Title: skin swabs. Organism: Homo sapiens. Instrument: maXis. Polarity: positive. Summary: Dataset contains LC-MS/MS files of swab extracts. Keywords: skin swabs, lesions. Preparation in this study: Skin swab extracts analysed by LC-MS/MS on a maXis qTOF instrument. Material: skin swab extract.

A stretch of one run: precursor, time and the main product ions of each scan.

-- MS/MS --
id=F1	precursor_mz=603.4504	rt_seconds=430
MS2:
m=101.062 i=2.6
m=103.075 i=3.8
m=175.145 i=3.2
m=199.133 i=2.9
m=232.131 i=2.7
m=301.160 i=3.2
m=329.319 i=3.2
m=353.261 i=3.0
m=363.160 i=2.6
m=603.445 i=100.0

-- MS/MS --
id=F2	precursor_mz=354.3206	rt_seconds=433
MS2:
m=101.040 i=7.3
m=113.079 i=10.8
m=127.093 i=7.2
m=296.292 i=9.1
m=313.297 i=14.3
m=315.015 i=7.3
m=331.299 i=11.1
m=332.298 i=8.6
m=336.310 i=10.7
m=354.322 i=100.0

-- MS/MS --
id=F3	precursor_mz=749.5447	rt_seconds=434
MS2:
m=161.116 i=1.2
m=228.123 i=1.9
m=237.080 i=1.2
m=689.413 i=1.4
m=699.385 i=1.2
m=746.470 i=1.2
m=746.518 i=1.5
m=746.591 i=2.6
m=747.540 i=2.1
m=749.538 i=100.0

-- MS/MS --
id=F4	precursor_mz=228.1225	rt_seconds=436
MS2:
m=176.113 i=7.2
m=228.122 i=100.0

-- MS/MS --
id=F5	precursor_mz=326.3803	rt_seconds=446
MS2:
m=125.132 i=1.4
m=135.115 i=1.2
m=145.977 i=1.2
m=205.073 i=1.0
m=229.192 i=0.8
m=245.231 i=1.0
m=261.888 i=1.4
m=323.738 i=0.8
m=324.247 i=0.8
m=326.378 i=100.0

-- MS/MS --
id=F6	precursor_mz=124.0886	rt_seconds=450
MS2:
m=98.963 i=8.8
m=115.966 i=6.6
m=124.086 i=100.0

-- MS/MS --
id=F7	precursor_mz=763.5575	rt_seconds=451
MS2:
m=249.157 i=2.5
m=519.826 i=2.5
m=618.165 i=2.4
m=728.113 i=3.0
m=759.514 i=2.4
m=760.494 i=9.4
m=760.978 i=11.8
m=761.499 i=8.3
m=761.601 i=2.5
m=763.553 i=100.0

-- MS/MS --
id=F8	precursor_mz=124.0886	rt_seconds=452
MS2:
m=118.580 i=2.0
m=124.090 i=100.0

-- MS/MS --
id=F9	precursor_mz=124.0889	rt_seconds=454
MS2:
m=84.066 i=10.3
m=105.955 i=3.1
m=124.088 i=100.0

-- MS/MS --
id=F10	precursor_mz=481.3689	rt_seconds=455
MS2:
m=136.103 i=15.5
m=139.123 i=11.4
m=176.952 i=10.5
m=183.137 i=14.1
m=188.128 i=12.1
m=263.178 i=12.1
m=331.223 i=10.5
m=347.205 i=12.4
m=464.352 i=15.1
m=481.367 i=100.0

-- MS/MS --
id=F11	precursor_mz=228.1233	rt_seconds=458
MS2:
m=100.958 i=7.6
m=228.121 i=100.0

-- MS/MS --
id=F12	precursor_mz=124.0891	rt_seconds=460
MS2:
m=108.043 i=15.8
m=124.089 i=100.0

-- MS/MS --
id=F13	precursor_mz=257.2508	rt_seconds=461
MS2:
m=109.100 i=51.1
m=128.960 i=24.4
m=141.983 i=54.1
m=177.162 i=55.6
m=215.883 i=39.3
m=235.899 i=100.0

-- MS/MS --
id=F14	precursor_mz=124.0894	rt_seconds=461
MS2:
m=105.947 i=9.0
m=124.088 i=100.0

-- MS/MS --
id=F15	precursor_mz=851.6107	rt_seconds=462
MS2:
m=225.936 i=1.1
m=236.952 i=1.3
m=254.962 i=1.4
m=678.443 i=1.2
m=694.974 i=1.1
m=807.992 i=7.0
m=809.044 i=1.4
m=848.661 i=1.7
m=850.062 i=2.3
m=851.603 i=100.0

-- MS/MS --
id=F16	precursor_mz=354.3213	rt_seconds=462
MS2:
m=77.006 i=17.6
m=87.027 i=16.7
m=101.040 i=11.9
m=296.257 i=15.3
m=310.351 i=12.1
m=313.292 i=66.7
m=331.304 i=100.0
m=332.311 i=15.5
m=336.303 i=28.8
m=352.391 i=45.0

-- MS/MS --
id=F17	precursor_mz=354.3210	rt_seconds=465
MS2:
m=111.087 i=8.2
m=113.084 i=7.7
m=251.292 i=8.3
m=313.295 i=26.0
m=331.305 i=46.1
m=332.307 i=16.5
m=336.308 i=10.1
m=337.301 i=8.3
m=352.399 i=9.6
m=354.320 i=100.0

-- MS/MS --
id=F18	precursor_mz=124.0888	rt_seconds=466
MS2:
m=105.953 i=5.3
m=124.088 i=100.0

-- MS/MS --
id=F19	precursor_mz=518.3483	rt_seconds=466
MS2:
m=127.031 i=13.7
m=270.316 i=14.4
m=286.078 i=13.0
m=433.279 i=14.1
m=507.375 i=14.6
m=515.530 i=14.9
m=515.831 i=13.0
m=516.393 i=13.4
m=516.837 i=24.4
m=518.346 i=100.0

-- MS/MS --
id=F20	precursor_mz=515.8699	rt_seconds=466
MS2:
m=89.073 i=65.2
m=103.077 i=79.5
m=133.082 i=78.8
m=140.067 i=67.4
m=146.114 i=78.8
m=161.119 i=67.4
m=206.134 i=64.4
m=232.127 i=71.2
m=243.229 i=81.0
m=507.342 i=100.0

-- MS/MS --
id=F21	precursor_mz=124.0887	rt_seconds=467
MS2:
m=123.091 i=5.9
m=123.965 i=24.7
m=124.087 i=100.0

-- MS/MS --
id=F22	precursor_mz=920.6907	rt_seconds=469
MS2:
m=256.822 i=14.1
m=321.929 i=19.2
m=433.944 i=24.9
m=453.950 i=35.4
m=545.948 i=17.7
m=563.972 i=18.8
m=565.963 i=28.0
m=677.971 i=46.7
m=789.994 i=100.0
m=791.022 i=23.6

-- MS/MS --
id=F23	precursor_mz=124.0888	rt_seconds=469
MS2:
m=107.062 i=15.2
m=124.087 i=100.0

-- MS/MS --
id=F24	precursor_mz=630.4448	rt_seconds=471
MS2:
m=81.031 i=24.9
m=102.108 i=32.3
m=117.090 i=35.4
m=175.134 i=100.0
m=215.198 i=25.9
m=228.125 i=29.0
m=273.186 i=26.1
m=273.247 i=26.9
m=371.239 i=30.0
m=619.389 i=25.1

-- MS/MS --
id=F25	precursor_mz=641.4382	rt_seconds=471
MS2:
m=147.101 i=8.8
m=175.145 i=7.2
m=186.122 i=8.8
m=193.992 i=6.4
m=233.180 i=6.2
m=273.188 i=6.2
m=275.231 i=6.6
m=305.746 i=7.5
m=639.447 i=10.0
m=641.433 i=100.0

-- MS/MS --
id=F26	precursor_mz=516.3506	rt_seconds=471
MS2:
m=80.948 i=22.2
m=89.061 i=21.9
m=133.092 i=37.1
m=252.018 i=28.5
m=263.176 i=23.5
m=313.140 i=28.8
m=371.237 i=24.4
m=384.188 i=26.6
m=409.784 i=32.1
m=516.351 i=100.0

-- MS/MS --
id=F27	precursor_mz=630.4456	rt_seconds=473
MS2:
m=99.083 i=70.0
m=101.080 i=68.7
m=117.090 i=88.0
m=147.105 i=96.7
m=172.102 i=72.0
m=186.124 i=83.3
m=228.119 i=100.0
m=389.264 i=67.3
m=429.289 i=69.3
m=628.404 i=66.0

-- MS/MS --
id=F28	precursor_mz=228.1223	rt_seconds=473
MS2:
m=200.003 i=10.0
m=228.120 i=100.0

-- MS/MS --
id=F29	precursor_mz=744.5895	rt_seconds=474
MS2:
m=133.087 i=18.7
m=175.098 i=11.0
m=175.172 i=9.6
m=176.135 i=9.7
m=177.113 i=9.3
m=221.156 i=15.5
m=568.367 i=10.8
m=727.540 i=11.5
m=742.998 i=12.8
m=744.586 i=100.0

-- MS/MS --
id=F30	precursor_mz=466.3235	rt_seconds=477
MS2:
m=185.891 i=14.0
m=186.992 i=19.9
m=218.097 i=14.5
m=228.117 i=22.5
m=272.199 i=19.6
m=284.808 i=12.9
m=310.808 i=15.9
m=426.944 i=12.8
m=445.315 i=18.9
m=466.322 i=100.0

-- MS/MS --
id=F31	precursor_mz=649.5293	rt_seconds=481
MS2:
m=117.092 i=16.7
m=145.124 i=100.0
m=146.128 i=12.8
m=175.134 i=12.6
m=217.187 i=8.6
m=233.178 i=11.4
m=289.249 i=5.9
m=505.418 i=6.3
m=622.052 i=7.5
m=646.449 i=6.9

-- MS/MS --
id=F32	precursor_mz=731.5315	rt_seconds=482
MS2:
m=117.093 i=17.7
m=159.103 i=7.2
m=175.143 i=9.1
m=228.117 i=8.2
m=303.972 i=6.8
m=568.380 i=6.9
m=712.677 i=6.8
m=728.583 i=8.0
m=729.510 i=15.6
m=731.527 i=100.0

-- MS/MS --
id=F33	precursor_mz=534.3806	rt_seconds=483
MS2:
m=81.031 i=34.9
m=89.061 i=28.6
m=191.033 i=24.2
m=199.133 i=32.6
m=206.139 i=64.4
m=235.157 i=27.0
m=425.994 i=23.7
m=531.347 i=46.1
m=532.365 i=27.4
m=534.385 i=100.0

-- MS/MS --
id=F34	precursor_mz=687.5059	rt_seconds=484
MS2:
m=117.090 i=6.2
m=197.149 i=5.0
m=198.881 i=4.9
m=228.124 i=22.1
m=295.229 i=7.2
m=315.150 i=6.1
m=389.266 i=6.0
m=655.928 i=6.4
m=685.970 i=5.3
m=687.500 i=100.0

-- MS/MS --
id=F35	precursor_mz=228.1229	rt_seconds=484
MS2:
m=211.121 i=5.5
m=228.121 i=100.0

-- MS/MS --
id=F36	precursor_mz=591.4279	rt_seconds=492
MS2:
m=269.198 i=1.6
m=299.062 i=1.7
m=307.256 i=2.1
m=364.214 i=1.9
m=469.345 i=1.8
m=505.322 i=1.8
m=588.452 i=3.7
m=589.402 i=5.4
m=589.459 i=2.8
m=591.422 i=100.0

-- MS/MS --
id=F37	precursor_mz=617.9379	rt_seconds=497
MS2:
m=113.133 i=24.1
m=177.111 i=29.9
m=243.163 i=23.9
m=290.921 i=27.9
m=353.951 i=21.2
m=377.226 i=27.5
m=461.273 i=21.2
m=540.001 i=32.8
m=576.887 i=22.8
m=617.930 i=100.0

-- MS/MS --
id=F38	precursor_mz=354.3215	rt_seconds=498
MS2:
m=97.040 i=6.6
m=101.042 i=7.6
m=113.078 i=5.9
m=117.073 i=6.7
m=182.134 i=4.7
m=229.196 i=4.3
m=313.290 i=13.6
m=331.301 i=51.2
m=332.307 i=7.9
m=354.318 i=100.0

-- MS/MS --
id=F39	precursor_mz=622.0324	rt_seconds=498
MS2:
m=157.122 i=6.4
m=227.926 i=6.5
m=329.965 i=7.2
m=393.963 i=6.2
m=540.020 i=9.6
m=554.359 i=6.0
m=619.421 i=20.8
m=620.060 i=7.2
m=620.426 i=20.4
m=622.027 i=100.0

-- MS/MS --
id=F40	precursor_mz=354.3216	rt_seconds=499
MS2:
m=99.061 i=7.2
m=101.047 i=7.0
m=113.078 i=8.6
m=131.146 i=6.0
m=147.081 i=10.4
m=295.284 i=7.3
m=331.271 i=6.2
m=331.302 i=46.4
m=332.307 i=19.2
m=354.321 i=100.0

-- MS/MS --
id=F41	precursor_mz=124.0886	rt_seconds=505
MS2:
m=123.093 i=3.7
m=123.964 i=10.2
m=124.041 i=3.9
m=124.088 i=100.0
m=124.132 i=3.8
m=124.156 i=1.4

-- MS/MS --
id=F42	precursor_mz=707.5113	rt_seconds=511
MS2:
m=173.079 i=1.4
m=204.156 i=1.3
m=303.197 i=1.4
m=405.283 i=1.5
m=445.273 i=1.7
m=453.381 i=1.7
m=650.412 i=1.3
m=704.538 i=2.9
m=705.495 i=12.0
m=707.505 i=100.0

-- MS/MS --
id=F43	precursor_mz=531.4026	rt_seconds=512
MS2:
m=115.112 i=73.5
m=117.091 i=100.0
m=173.153 i=66.7
m=175.133 i=88.2
m=176.138 i=17.1
m=231.195 i=26.1
m=233.175 i=55.2
m=234.179 i=14.6
m=291.214 i=14.8
m=349.262 i=14.1

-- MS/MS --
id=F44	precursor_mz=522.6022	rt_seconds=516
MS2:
m=157.127 i=2.7
m=196.872 i=3.0
m=270.313 i=5.1
m=298.349 i=6.6
m=299.350 i=4.1
m=381.339 i=1.8
m=480.978 i=1.7
m=520.226 i=2.0
m=520.589 i=4.8
m=522.596 i=100.0

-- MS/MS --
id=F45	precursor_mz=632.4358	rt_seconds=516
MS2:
m=157.121 i=2.5
m=371.103 i=3.4
m=446.116 i=2.3
m=550.932 i=2.5
m=565.562 i=2.3
m=603.393 i=2.5
m=629.951 i=5.6
m=630.077 i=3.9
m=630.452 i=5.1
m=632.427 i=100.0

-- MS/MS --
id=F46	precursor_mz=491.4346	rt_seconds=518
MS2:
m=99.990 i=32.4
m=117.094 i=36.1
m=228.119 i=97.7
m=286.087 i=100.0
m=287.076 i=28.1
m=288.076 i=37.8
m=335.296 i=24.7
m=377.116 i=25.1
m=489.374 i=28.8
m=491.428 i=28.8

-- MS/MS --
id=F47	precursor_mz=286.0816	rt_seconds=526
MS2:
m=80.950 i=10.5
m=185.040 i=5.9
m=214.130 i=8.1
m=226.111 i=8.1
m=228.122 i=100.0
m=229.122 i=7.7
m=270.246 i=6.5
m=273.128 i=5.7
m=284.301 i=15.7
m=284.331 i=27.0

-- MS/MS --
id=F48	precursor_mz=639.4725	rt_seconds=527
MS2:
m=83.091 i=20.6
m=99.082 i=34.1
m=115.076 i=22.2
m=117.092 i=82.8
m=118.096 i=20.4
m=157.122 i=100.0
m=175.133 i=48.2
m=176.137 i=22.2
m=233.169 i=41.8
m=611.924 i=19.2

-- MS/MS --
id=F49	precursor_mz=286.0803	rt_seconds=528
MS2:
m=98.102 i=12.1
m=173.105 i=7.6
m=223.096 i=9.5
m=228.120 i=100.0
m=229.123 i=6.2
m=231.859 i=8.6
m=244.886 i=7.8
m=264.023 i=9.3
m=267.130 i=6.2
m=284.345 i=8.2

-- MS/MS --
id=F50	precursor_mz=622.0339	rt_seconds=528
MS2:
m=80.053 i=6.5
m=166.095 i=7.1
m=207.954 i=10.5
m=228.067 i=6.2
m=228.121 i=8.4
m=311.948 i=8.5
m=375.028 i=5.9
m=477.986 i=6.7
m=620.434 i=7.2
m=622.031 i=100.0

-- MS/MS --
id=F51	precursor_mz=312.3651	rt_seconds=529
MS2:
m=99.117 i=10.5
m=267.126 i=5.2
m=268.306 i=7.1
m=310.321 i=8.9
m=312.361 i=100.0

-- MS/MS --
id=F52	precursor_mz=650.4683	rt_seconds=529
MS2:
m=101.099 i=39.1
m=140.089 i=44.1
m=157.125 i=76.1
m=177.106 i=35.3
m=196.863 i=40.7
m=228.119 i=100.0
m=368.996 i=41.2
m=585.397 i=38.2
m=621.381 i=43.7
m=648.769 i=67.6

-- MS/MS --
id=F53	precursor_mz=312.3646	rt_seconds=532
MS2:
m=123.116 i=7.1
m=167.087 i=4.7
m=198.199 i=5.4
m=228.115 i=4.8
m=247.248 i=7.8
m=271.125 i=5.3
m=294.238 i=5.0
m=295.127 i=6.1
m=310.307 i=11.0
m=312.363 i=100.0

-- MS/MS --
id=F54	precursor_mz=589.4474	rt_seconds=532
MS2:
m=101.095 i=9.0
m=115.077 i=14.8
m=115.112 i=51.4
m=117.092 i=100.0
m=173.155 i=44.4
m=175.133 i=56.8
m=231.193 i=14.3
m=233.174 i=32.9
m=291.217 i=18.4
m=407.295 i=12.0

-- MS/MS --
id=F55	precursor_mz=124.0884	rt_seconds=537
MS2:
m=98.074 i=1.6
m=105.939 i=1.2
m=105.955 i=1.9
m=121.971 i=1.6
m=124.087 i=100.0

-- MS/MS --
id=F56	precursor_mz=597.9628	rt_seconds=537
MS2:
m=115.111 i=51.5
m=117.092 i=29.1
m=173.153 i=100.0
m=185.132 i=18.8
m=228.119 i=11.9
m=231.194 i=18.9
m=233.174 i=31.4
m=272.196 i=13.4
m=301.217 i=17.6
m=347.272 i=16.1

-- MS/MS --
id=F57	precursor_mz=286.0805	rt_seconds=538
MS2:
m=187.083 i=6.4
m=228.119 i=100.0
m=229.115 i=10.4
m=261.901 i=7.5
m=267.267 i=12.2
m=284.262 i=8.4
m=284.301 i=13.1
m=284.326 i=14.7

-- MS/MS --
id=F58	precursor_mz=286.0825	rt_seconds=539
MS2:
m=80.953 i=7.3
m=228.120 i=100.0
m=229.129 i=10.1
m=229.147 i=11.5
m=269.149 i=13.2
m=284.333 i=17.0

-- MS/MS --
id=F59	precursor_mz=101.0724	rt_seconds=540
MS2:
m=100.123 i=7.1
m=101.072 i=100.0

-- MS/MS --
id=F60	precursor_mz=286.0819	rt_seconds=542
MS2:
m=110.071 i=8.2
m=228.122 i=100.0
m=284.334 i=9.2
m=286.078 i=10.3

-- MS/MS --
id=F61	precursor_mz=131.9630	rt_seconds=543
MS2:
m=86.100 i=27.3
m=103.957 i=20.9
m=121.966 i=100.0
m=122.134 i=6.4
m=131.962 i=76.2

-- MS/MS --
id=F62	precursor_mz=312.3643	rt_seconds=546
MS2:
m=140.905 i=2.7
m=196.862 i=3.2
m=228.123 i=11.8
m=310.295 i=4.0
m=310.342 i=5.3
m=312.363 i=100.0

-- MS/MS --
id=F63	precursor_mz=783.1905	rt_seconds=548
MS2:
m=101.059 i=69.6
m=175.130 i=25.6
m=228.122 i=56.0
m=359.027 i=24.0
m=640.458 i=29.6
m=779.235 i=23.0
m=780.531 i=35.6
m=781.192 i=100.0
m=781.521 i=32.4
m=783.183 i=88.2

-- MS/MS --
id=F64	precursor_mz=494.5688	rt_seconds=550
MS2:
m=101.071 i=2.2
m=228.119 i=12.5
m=242.286 i=1.9
m=243.291 i=1.9
m=270.315 i=3.8
m=287.128 i=1.8
m=288.081 i=3.4
m=298.344 i=4.8
m=475.408 i=2.8
m=494.564 i=100.0

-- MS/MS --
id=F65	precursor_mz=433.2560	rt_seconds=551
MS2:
m=174.112 i=5.6
m=178.998 i=6.1
m=190.022 i=4.8
m=228.121 i=100.0
m=229.125 i=11.3
m=272.076 i=10.6
m=375.252 i=6.2
m=394.951 i=9.0
m=431.271 i=8.6
m=433.253 i=10.9

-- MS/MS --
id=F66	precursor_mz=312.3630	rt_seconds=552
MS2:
m=80.951 i=8.7
m=183.114 i=9.1
m=228.118 i=37.6
m=230.092 i=2.6
m=252.049 i=9.7
m=256.105 i=6.0
m=292.269 i=7.0
m=293.226 i=10.9
m=310.310 i=8.2
m=312.360 i=100.0

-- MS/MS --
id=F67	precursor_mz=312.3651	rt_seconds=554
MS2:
m=228.094 i=6.6
m=228.126 i=13.4
m=229.121 i=9.4
m=312.362 i=100.0

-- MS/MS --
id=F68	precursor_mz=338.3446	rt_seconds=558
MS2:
m=95.106 i=73.0
m=99.075 i=64.0
m=100.076 i=94.0
m=107.086 i=95.0
m=185.096 i=65.0
m=192.185 i=100.0
m=254.246 i=59.0
m=281.219 i=72.0
m=322.276 i=54.0
m=322.318 i=98.0

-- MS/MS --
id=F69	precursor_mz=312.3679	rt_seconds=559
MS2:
m=189.115 i=5.3
m=204.015 i=7.5
m=227.087 i=6.4
m=228.125 i=11.3
m=262.076 i=2.1
m=262.771 i=2.2
m=293.254 i=14.7
m=312.366 i=100.0

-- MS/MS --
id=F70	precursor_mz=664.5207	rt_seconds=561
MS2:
m=115.118 i=36.6
m=173.154 i=100.0
m=231.193 i=54.1
m=232.192 i=33.7
m=272.209 i=40.3
m=302.201 i=38.3
m=303.192 i=37.6
m=544.395 i=34.0
m=561.393 i=49.2
m=648.100 i=33.3

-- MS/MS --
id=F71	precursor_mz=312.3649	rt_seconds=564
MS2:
m=162.931 i=5.5
m=226.100 i=6.0
m=228.120 i=15.1
m=255.159 i=7.2
m=269.144 i=6.3
m=271.112 i=4.9
m=272.149 i=7.0
m=295.153 i=5.3
m=310.307 i=5.8
m=312.363 i=100.0

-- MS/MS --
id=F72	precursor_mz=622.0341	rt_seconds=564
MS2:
m=190.093 i=6.4
m=227.984 i=7.7
m=228.127 i=7.7
m=239.945 i=6.5
m=248.980 i=9.9
m=508.402 i=6.8
m=540.006 i=11.2
m=581.019 i=7.4
m=619.418 i=7.2
m=622.029 i=100.0

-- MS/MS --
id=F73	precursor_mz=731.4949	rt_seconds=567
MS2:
m=607.381 i=18.1
m=663.456 i=18.5
m=686.425 i=54.6
m=687.432 i=100.0
m=688.453 i=28.5
m=698.486 i=34.8
m=698.979 i=42.3
m=728.456 i=35.0
m=728.974 i=18.9
m=731.495 i=61.5

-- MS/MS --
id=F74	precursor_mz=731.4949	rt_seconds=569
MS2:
m=385.182 i=17.6
m=686.444 i=17.9
m=687.447 i=38.7
m=698.479 i=71.3
m=698.990 i=100.0
m=699.484 i=93.5
m=700.001 i=33.8
m=728.467 i=42.6
m=728.969 i=35.2
m=731.497 i=60.2

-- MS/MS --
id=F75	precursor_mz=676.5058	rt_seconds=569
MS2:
m=101.097 i=28.9
m=115.112 i=79.8
m=117.092 i=71.3
m=173.153 i=100.0
m=175.131 i=55.4
m=233.173 i=68.8
m=291.216 i=45.5
m=349.255 i=15.7
m=407.301 i=18.3
m=663.451 i=22.1

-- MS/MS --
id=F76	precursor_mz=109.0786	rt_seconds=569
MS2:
m=108.078 i=20.9
m=108.947 i=17.1
m=109.078 i=100.0

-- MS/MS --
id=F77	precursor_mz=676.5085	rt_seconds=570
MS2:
m=115.112 i=92.6
m=117.092 i=100.0
m=173.155 i=78.2
m=174.157 i=26.4
m=175.133 i=64.0
m=231.196 i=16.3
m=233.175 i=41.9
m=349.258 i=25.0
m=407.297 i=15.6
m=523.378 i=16.7

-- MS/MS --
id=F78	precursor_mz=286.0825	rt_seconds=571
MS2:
m=203.108 i=5.5
m=228.120 i=100.0
m=228.218 i=3.4
m=229.126 i=19.7
m=230.867 i=15.9
m=250.102 i=11.9

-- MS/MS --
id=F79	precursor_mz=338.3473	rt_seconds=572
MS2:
m=97.101 i=51.3
m=117.074 i=29.9
m=133.081 i=23.9
m=167.173 i=41.5
m=199.222 i=21.4
m=220.973 i=31.6
m=277.214 i=29.9
m=321.357 i=33.3
m=322.318 i=28.6
m=338.344 i=100.0

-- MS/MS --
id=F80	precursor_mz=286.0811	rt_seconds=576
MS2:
m=80.945 i=8.4
m=82.960 i=7.9
m=139.075 i=7.4
m=205.116 i=4.7
m=209.158 i=10.9
m=228.120 i=100.0
m=229.122 i=17.4
m=247.038 i=11.1
m=261.909 i=7.0
m=284.293 i=8.8

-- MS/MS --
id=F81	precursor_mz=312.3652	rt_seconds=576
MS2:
m=123.041 i=9.3
m=172.119 i=8.8
m=228.122 i=38.8
m=243.089 i=5.2
m=255.123 i=11.2
m=310.204 i=12.0
m=310.320 i=10.6
m=312.362 i=100.0

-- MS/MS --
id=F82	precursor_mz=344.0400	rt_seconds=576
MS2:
m=209.957 i=3.7
m=228.083 i=8.5
m=228.122 i=100.0
m=229.104 i=9.8
m=240.232 i=13.8
m=283.262 i=20.1
m=285.130 i=19.1
m=341.397 i=12.8
m=342.270 i=10.8

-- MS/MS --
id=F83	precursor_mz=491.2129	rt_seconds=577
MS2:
m=91.033 i=21.5
m=228.123 i=91.1
m=246.062 i=17.0
m=265.190 i=30.0
m=286.080 i=100.0
m=288.082 i=24.3
m=316.801 i=18.1
m=347.956 i=16.4
m=409.392 i=21.7
m=453.413 i=16.2

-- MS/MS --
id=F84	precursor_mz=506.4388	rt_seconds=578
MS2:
m=82.992 i=85.4
m=183.215 i=99.0
m=228.122 i=41.9
m=265.192 i=99.0
m=282.277 i=100.0
m=306.218 i=74.7
m=377.142 i=41.0
m=401.270 i=48.3
m=448.389 i=68.8
m=470.167 i=41.5

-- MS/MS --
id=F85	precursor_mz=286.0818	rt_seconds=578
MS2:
m=80.948 i=10.5
m=164.123 i=6.3
m=186.108 i=4.2
m=226.265 i=5.7
m=228.122 i=100.0
m=229.122 i=9.7
m=269.149 i=7.0
m=284.300 i=5.8
m=284.334 i=12.5
m=286.078 i=8.4

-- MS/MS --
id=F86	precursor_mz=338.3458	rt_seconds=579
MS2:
m=97.006 i=30.6
m=100.075 i=24.6
m=117.077 i=24.4
m=149.132 i=23.1
m=181.063 i=19.4
m=240.234 i=19.4
m=261.125 i=29.0
m=291.113 i=20.2
m=322.322 i=18.9
m=338.349 i=100.0

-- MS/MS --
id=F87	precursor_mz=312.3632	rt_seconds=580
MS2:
m=123.885 i=1.7
m=125.100 i=8.5
m=177.928 i=6.7
m=222.041 i=4.4
m=226.105 i=8.3
m=228.120 i=32.1
m=229.120 i=7.5
m=252.274 i=4.9
m=284.138 i=5.2
m=312.360 i=100.0

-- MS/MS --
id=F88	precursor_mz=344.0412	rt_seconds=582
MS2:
m=206.122 i=7.9
m=226.103 i=9.4
m=226.213 i=5.6
m=228.121 i=100.0
m=228.791 i=5.2
m=232.128 i=10.4
m=248.970 i=9.2
m=274.933 i=10.8
m=327.320 i=11.3
m=342.280 i=8.2

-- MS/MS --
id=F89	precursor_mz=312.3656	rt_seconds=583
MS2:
m=82.945 i=7.0
m=187.037 i=6.2
m=193.017 i=4.5
m=228.120 i=26.7
m=229.135 i=5.6
m=243.087 i=6.2
m=252.054 i=4.8
m=256.108 i=6.0
m=310.340 i=11.0
m=312.363 i=100.0

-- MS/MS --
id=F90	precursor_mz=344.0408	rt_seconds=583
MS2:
m=138.063 i=10.6
m=145.101 i=8.7
m=228.120 i=100.0
m=229.125 i=18.5
m=290.204 i=12.6
m=328.016 i=6.0
m=342.275 i=17.3

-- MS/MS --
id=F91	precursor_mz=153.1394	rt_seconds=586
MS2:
m=152.080 i=20.6
m=153.065 i=18.6
m=153.098 i=46.9
m=153.138 i=100.0

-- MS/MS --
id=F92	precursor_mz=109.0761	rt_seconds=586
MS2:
m=90.937 i=8.9
m=109.078 i=100.0

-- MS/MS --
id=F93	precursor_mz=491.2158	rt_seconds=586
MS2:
m=140.070 i=18.0
m=153.040 i=13.6
m=169.943 i=9.8
m=183.217 i=10.5
m=228.119 i=100.0
m=270.308 i=12.7
m=286.081 i=67.5
m=287.087 i=10.0
m=288.073 i=63.3
m=343.971 i=11.6

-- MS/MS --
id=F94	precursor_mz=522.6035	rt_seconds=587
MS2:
m=228.119 i=2.1
m=265.197 i=2.0
m=271.252 i=2.2
m=272.316 i=2.6
m=281.137 i=2.4
m=321.123 i=2.1
m=398.383 i=2.0
m=453.035 i=2.5
m=520.578 i=7.0
m=522.596 i=100.0

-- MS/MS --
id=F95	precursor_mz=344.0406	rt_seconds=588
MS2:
m=152.079 i=10.3
m=154.198 i=9.5
m=200.085 i=2.4
m=228.119 i=100.0
m=229.122 i=8.8
m=263.115 i=6.3
m=327.189 i=11.2

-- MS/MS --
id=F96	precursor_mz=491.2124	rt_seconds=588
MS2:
m=115.071 i=15.9
m=115.963 i=13.0
m=228.121 i=82.6
m=230.132 i=16.2
m=267.167 i=12.2
m=286.076 i=100.0
m=287.078 i=15.4
m=288.079 i=26.7
m=395.207 i=17.8
m=452.783 i=15.6

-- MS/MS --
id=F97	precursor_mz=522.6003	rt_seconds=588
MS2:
m=183.215 i=2.8
m=228.117 i=6.7
m=228.148 i=3.0
m=270.325 i=4.2
m=401.143 i=2.6
m=408.734 i=2.6
m=518.138 i=5.1
m=520.576 i=6.2
m=520.619 i=4.3
m=522.596 i=100.0

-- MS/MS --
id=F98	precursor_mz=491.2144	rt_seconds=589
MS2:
m=185.192 i=10.9
m=228.122 i=100.0
m=229.121 i=11.2
m=286.080 i=37.1
m=288.066 i=12.4
m=310.178 i=11.9
m=316.793 i=13.8
m=317.134 i=10.7
m=318.066 i=16.9
m=331.326 i=13.7

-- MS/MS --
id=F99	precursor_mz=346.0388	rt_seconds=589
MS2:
m=107.965 i=8.4
m=200.072 i=9.9
m=226.213 i=6.0
m=228.119 i=100.0
m=229.002 i=9.4
m=229.129 i=24.4
m=230.126 i=9.5
m=239.095 i=10.2
m=247.117 i=8.4
m=326.937 i=6.2

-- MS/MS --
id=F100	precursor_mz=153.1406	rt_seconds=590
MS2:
m=152.067 i=17.7
m=152.119 i=9.4
m=153.090 i=7.2
m=153.114 i=17.0
m=153.138 i=100.0
